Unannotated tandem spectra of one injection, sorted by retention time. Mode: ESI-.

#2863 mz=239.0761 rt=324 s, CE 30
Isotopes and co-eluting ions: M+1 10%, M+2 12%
| m/z | abundance |
| :--- | :--- |
| 223.028 | 68 |
| 219.067 | 100 |
| 195.066 | 54 |

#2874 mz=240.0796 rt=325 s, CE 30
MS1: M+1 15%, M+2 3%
| m/z | abundance |
| :--- | :--- |
| 194.946 | 100 |
| 162.056 | 95 |
| 145.098 | 88 |

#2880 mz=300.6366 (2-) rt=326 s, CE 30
| m/z | abundance |
| :--- | :--- |
| 504.313 | 1 |
| 300.636 | 100 |
| 285.612 | 2 |
| 197.365 | 2 |
| 96.958 | 3 |
| 75.157 | 1 |

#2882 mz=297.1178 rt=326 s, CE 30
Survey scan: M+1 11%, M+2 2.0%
| m/z | abundance |
| :--- | :--- |
| 282.288 | 23 |
| 251.113 | 100 |
| 71.012 | 31 |
| 59.012 | 24 |

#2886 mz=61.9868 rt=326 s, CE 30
| m/z | abundance |
| :--- | :--- |
| 61.987 | 100 |

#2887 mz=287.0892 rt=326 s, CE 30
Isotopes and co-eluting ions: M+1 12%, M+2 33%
| m/z | abundance |
| :--- | :--- |
| 263.711 | 19 |
| 203.149 | 17 |
| 131.033 | 100 |

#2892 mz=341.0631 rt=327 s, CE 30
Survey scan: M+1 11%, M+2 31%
| m/z | abundance |
| :--- | :--- |
| 341.066 | 100 |
| 305.088 | 57 |
| 297.126 | 24 |
| 134.059 | 15 |
| 89.023 | 95 |

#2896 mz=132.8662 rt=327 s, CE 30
| m/z | abundance |
| :--- | :--- |
| 132.866 | 100 |
| 121.122 | 1 |
| 115.002 | 1 |
| 75.007 | 1 |
| 71.012 | 1 |

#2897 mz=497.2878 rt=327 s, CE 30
| m/z | abundance |
| :--- | :--- |
| 497.285 | 41 |
| 269.248 | 100 |
| 227.032 | 6 |
| 152.994 | 18 |

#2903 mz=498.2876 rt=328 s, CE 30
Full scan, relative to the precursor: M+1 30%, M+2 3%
| m/z | abundance |
| :--- | :--- |
| 498.506 | 1 |
| 498.463 | 1 |
| 498.424 | 1 |
| 498.287 | 100 |
| 498.116 | 1 |

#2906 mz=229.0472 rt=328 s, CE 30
| m/z | abundance |
| :--- | :--- |
| 201.031 | 100 |
| 130.858 | 45 |
| 96.960 | 41 |

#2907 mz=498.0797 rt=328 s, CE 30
| m/z | abundance |
| :--- | :--- |
| 124.568 | 30 |
| 55.368 | 37 |
| 55.364 | 100 |

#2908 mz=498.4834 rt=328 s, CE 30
| m/z | abundance |
| :--- | :--- |
| 124.568 | 29 |
| 55.368 | 35 |
| 55.365 | 100 |

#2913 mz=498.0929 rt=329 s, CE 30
| m/z | abundance |
| :--- | :--- |
| 124.568 | 30 |
| 55.368 | 30 |
| 55.365 | 100 |

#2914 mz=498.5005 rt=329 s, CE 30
| m/z | abundance |
| :--- | :--- |
| 55.368 | 39 |
| 55.365 | 100 |

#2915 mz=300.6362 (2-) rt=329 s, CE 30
| m/z | abundance |
| :--- | :--- |
| 555.340 | 1 |
| 482.855 | 1 |
| 300.636 | 100 |
| 285.613 | 2 |
| 108.758 | 1 |
| 77.458 | 1 |
| 65.758 | 1 |
| 53.733 | 1 |

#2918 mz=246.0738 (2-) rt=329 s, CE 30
| m/z | abundance |
| :--- | :--- |
| 395.189 | 19 |
| 246.074 | 100 |
| 232.129 | 2 |
| 200.577 | 6 |
| 194.540 | 2 |
| 180.368 | 3 |
| 163.737 | 2 |
| 123.529 | 2 |
| 96.958 | 63 |
| 90.050 | 3 |

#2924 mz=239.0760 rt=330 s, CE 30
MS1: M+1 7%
| m/z | abundance |
| :--- | :--- |
| 197.186 | 44 |
| 197.165 | 100 |
| 120.105 | 17 |

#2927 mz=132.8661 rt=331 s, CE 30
| m/z | abundance |
| :--- | :--- |
| 132.866 | 100 |
| 108.092 | 1 |
| 94.376 | 1 |
| 84.720 | 1 |
| 80.484 | 1 |
| 74.453 | 1 |
| 72.405 | 1 |
| 52.068 | 1 |
| 51.156 | 1 |

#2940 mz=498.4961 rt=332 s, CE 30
| m/z | abundance |
| :--- | :--- |
| 498.460 | 1 |
| 498.424 | 1 |
| 498.288 | 100 |
| 498.064 | 1 |

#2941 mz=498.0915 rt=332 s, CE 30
| m/z | abundance |
| :--- | :--- |
| 124.568 | 29 |
| 55.368 | 33 |
| 55.365 | 100 |

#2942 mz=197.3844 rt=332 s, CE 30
| m/z | abundance |
| :--- | :--- |
| 171.443 | 90 |
| 162.588 | 83 |
| 141.338 | 100 |
| 97.842 | 99 |

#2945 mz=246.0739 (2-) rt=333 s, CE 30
| m/z | abundance |
| :--- | :--- |
| 432.363 | 3 |
| 395.192 | 17 |
| 347.253 | 3 |
| 304.211 | 4 |
| 246.074 | 100 |
| 197.408 | 6 |
| 197.387 | 13 |
| 112.277 | 2 |
| 98.880 | 3 |
| 96.959 | 69 |
| 96.895 | 2 |

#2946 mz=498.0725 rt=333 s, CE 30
| m/z | abundance |
| :--- | :--- |
| 124.568 | 30 |
| 55.368 | 33 |
| 55.365 | 100 |

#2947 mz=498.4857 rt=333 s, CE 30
| m/z | abundance |
| :--- | :--- |
| 124.568 | 33 |
| 55.368 | 30 |
| 55.365 | 100 |

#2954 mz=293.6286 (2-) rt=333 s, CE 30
| m/z | abundance |
| :--- | :--- |
| 490.298 | 1 |
| 293.629 | 100 |
| 96.959 | 3 |
| 79.956 | 1 |
| 73.406 | 1 |

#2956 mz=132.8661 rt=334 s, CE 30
| m/z | abundance |
| :--- | :--- |
| 132.866 | 100 |
| 61.733 | 1 |
| 56.817 | 1 |

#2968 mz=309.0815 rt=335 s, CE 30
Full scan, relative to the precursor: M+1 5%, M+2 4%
| m/z | abundance |
| :--- | :--- |
| 304.204 | 100 |
| 264.321 | 72 |
| 147.855 | 69 |
| 95.917 | 64 |
| 62.007 | 55 |

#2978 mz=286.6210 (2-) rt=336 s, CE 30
| m/z | abundance |
| :--- | :--- |
| 562.273 | 1 |
| 558.476 | 1 |
| 557.801 | 1 |
| 491.238 | 1 |
| 476.284 | 6 |
| 340.705 | 1 |
| 286.621 | 100 |
| 233.846 | 1 |
| 199.707 | 3 |
| 135.749 | 1 |
| 126.364 | 1 |
| 121.643 | 1 |
| 96.958 | 14 |
| 89.934 | 1 |
| 51.316 | 1 |

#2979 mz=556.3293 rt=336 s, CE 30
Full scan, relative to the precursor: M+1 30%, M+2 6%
| m/z | abundance |
| :--- | :--- |
| 556.329 | 100 |
| 199.612 | 1 |
| 139.078 | 1 |
| 61.818 | 1 |
| 61.813 | 3 |

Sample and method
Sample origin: Homo sapiens
MS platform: Thermo Q Exactive Plus Orbitrap
This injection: material: jejunum lumen supernatant; method: HILIC, negative mode; time: time point 13; factor: Time point 13
Project: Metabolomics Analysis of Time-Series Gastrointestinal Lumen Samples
